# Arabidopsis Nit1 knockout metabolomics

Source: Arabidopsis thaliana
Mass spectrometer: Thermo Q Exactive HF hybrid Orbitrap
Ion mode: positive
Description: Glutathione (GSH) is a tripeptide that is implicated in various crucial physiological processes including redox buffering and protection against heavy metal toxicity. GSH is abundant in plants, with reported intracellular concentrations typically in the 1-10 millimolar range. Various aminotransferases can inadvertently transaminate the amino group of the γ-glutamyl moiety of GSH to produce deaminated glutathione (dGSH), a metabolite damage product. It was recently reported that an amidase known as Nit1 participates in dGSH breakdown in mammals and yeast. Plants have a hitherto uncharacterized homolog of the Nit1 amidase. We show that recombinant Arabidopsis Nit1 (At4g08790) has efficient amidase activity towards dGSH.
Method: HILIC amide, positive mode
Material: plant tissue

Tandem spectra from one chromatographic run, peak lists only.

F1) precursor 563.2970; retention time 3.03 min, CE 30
145.0524 9%
160.0758 100%

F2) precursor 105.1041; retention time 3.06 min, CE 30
58.0655 5%
59.0687 8%
60.0811 73%
61.0844 100%

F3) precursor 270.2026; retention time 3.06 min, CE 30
104.1070 100%

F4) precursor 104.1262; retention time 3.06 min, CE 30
58.0655 9%
60.0811 100%

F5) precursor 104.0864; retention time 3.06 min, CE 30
58.0655 8%
60.0811 100%

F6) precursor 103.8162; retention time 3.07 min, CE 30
58.0655 8%
60.0811 100%

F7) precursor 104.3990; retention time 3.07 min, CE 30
58.0655 9%
60.0811 100%

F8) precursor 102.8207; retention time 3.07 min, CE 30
57.3695 100%
84.3607 94%
84.4531 92%

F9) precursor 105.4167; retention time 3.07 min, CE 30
58.0655 6%
59.0689 9%
60.0811 78%
61.0844 100%

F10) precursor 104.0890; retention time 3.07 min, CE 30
58.0655 9%
60.0811 100%

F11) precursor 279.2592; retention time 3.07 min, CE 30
104.1071 95%
113.1636 100%

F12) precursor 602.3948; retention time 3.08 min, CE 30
104.1071 100%
270.2028 10%

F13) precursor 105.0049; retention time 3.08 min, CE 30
58.0656 6%
59.0689 9%
60.0811 75%
61.0844 100%

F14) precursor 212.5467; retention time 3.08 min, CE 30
55.4756 17%
65.6466 17%
84.1199 16%
95.0495 17%
141.0007 100%

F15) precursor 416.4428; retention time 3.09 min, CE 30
72.7833 74%
77.6382 83%
82.7703 95%
148.1934 100%
225.2831 85%
243.1585 77%
245.5376 70%
316.6426 71%

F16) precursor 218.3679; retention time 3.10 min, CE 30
57.0636 98%
117.7658 90%
121.0325 91%
188.2679 100%

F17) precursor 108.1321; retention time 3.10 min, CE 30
58.0656 2%
59.0734 1%
60.0811 11%
61.0874 7%
108.1322 100%

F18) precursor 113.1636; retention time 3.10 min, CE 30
66.1157 1%
69.1374 27%
113.1636 100%

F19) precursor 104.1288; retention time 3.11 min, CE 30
58.0654 9%
60.0811 100%

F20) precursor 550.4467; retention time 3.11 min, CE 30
59.1352 19%
59.7786 19%
64.1535 22%
69.9049 21%
70.2678 19%
72.4907 20%
217.2317 100%

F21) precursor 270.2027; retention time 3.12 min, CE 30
104.1071 100%

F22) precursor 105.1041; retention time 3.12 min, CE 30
58.0655 4%
59.0689 9%
60.0811 74%
61.0844 100%

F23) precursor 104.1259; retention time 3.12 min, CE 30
58.0655 9%
60.0811 100%

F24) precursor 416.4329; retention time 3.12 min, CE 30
105.8519 84%
161.0964 100%
195.1668 94%
337.7754 100%

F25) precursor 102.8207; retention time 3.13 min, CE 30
55.0547 6%
61.0110 100%

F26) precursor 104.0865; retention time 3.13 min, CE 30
58.0655 9%
60.0811 100%

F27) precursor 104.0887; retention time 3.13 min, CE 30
58.0655 9%
60.0811 100%

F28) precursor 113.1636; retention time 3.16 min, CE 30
54.0237 53%
56.9217 66%
57.9711 78%
67.0543 95%
70.0290 67%
70.0651 88%
95.0494 100%

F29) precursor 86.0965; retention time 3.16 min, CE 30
69.0701 7%
86.0965 100%

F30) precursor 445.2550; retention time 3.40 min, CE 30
59.0607 100%

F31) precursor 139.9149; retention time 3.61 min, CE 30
61.9723 39%
94.0657 70%
112.0755 77%
122.0427 100%

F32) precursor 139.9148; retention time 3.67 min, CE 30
54.4734 78%
73.7823 82%
94.0649 100%
100.6980 90%
111.1788 86%
112.3116 87%

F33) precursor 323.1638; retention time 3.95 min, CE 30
84.0809 100%
164.0741 62%
323.1636 45%

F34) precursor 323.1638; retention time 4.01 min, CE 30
84.0809 100%
164.0741 57%
323.1638 47%

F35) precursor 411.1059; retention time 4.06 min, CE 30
213.0447 6%
249.1100 100%
411.1102 70%

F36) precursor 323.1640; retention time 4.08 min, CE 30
84.0810 100%
164.0742 69%
323.1639 53%

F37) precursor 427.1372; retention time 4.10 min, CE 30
222.1404 7%
265.0839 100%
324.3285 9%

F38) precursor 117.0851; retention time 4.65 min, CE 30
71.0492 1%
75.0634 2%
89.0902 9%
107.1006 2%
117.0851 100%

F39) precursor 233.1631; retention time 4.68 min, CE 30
117.0851 100%

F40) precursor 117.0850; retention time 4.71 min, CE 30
75.0634 1%
89.0902 10%
117.0852 100%

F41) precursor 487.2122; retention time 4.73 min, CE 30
117.0851 100%

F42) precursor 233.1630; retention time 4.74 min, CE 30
117.0851 100%

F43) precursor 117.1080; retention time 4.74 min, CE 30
75.0634 15%
89.0902 100%
107.1006 7%

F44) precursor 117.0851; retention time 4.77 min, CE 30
66.0030 1%
75.0630 1%
89.0903 9%
107.0576 1%
117.0851 100%

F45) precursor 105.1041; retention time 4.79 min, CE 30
58.0654 6%
59.0688 7%
60.0811 72%
61.0844 100%

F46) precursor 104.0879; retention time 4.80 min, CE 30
58.0654 8%
60.0811 100%

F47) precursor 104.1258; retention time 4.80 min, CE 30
58.0655 9%
60.0811 100%

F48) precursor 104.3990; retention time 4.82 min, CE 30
58.0655 8%
60.0811 100%

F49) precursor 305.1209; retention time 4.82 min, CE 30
143.0681 2%
305.1211 100%

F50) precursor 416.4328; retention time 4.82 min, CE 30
119.0857 100%
120.0892 41%
178.1261 47%
220.0831 30%

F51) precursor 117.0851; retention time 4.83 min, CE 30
64.8916 1%
75.0633 1%
89.0902 9%
101.9907 1%
117.0851 100%

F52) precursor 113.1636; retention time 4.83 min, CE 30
66.1156 2%
69.1374 26%
113.1636 100%

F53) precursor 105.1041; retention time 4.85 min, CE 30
58.0654 6%
59.0687 8%
60.0811 71%
61.0844 100%

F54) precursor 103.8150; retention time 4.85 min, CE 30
58.0655 9%
60.0811 100%

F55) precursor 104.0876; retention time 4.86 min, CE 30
58.0655 8%
60.0811 100%

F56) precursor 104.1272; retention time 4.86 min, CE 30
58.0655 9%
60.0811 100%

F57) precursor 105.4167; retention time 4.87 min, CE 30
58.0654 5%
59.0688 6%
60.0811 69%
61.0844 100%

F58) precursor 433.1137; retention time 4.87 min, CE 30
287.0552 100%

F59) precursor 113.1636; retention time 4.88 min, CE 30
70.0654 99%
108.0342 100%

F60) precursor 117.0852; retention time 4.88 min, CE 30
75.0633 1%
89.0903 9%
107.1007 2%
117.0851 100%

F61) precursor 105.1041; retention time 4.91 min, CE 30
58.0655 5%
59.0688 9%
60.0811 67%
61.0844 100%

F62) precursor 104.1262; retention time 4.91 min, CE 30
58.0654 8%
60.0811 100%

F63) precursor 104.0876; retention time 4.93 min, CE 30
58.0655 9%
60.0811 100%

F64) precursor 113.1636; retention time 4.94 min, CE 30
96.0446 100%

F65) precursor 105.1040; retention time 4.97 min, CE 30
58.0655 7%
59.0689 8%
60.0811 75%
61.0844 100%

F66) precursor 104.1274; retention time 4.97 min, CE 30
58.0655 8%
60.0811 100%

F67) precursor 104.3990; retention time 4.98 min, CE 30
58.0655 8%
60.0811 100%

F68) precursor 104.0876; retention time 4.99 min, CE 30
58.0655 9%
60.0811 100%

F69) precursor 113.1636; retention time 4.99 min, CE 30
66.1155 2%
69.1375 26%
113.1636 100%

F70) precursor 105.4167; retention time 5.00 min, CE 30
58.0655 7%
59.0688 8%
60.0811 80%
61.0844 100%

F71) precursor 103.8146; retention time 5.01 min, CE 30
58.0655 9%
60.0811 100%

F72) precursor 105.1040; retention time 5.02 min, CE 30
58.0655 5%
59.0688 10%
60.0811 73%
61.0781 13%
61.0844 100%

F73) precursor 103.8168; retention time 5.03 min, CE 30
58.0654 9%
60.0811 100%

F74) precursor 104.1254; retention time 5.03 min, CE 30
58.0654 8%
60.0811 100%
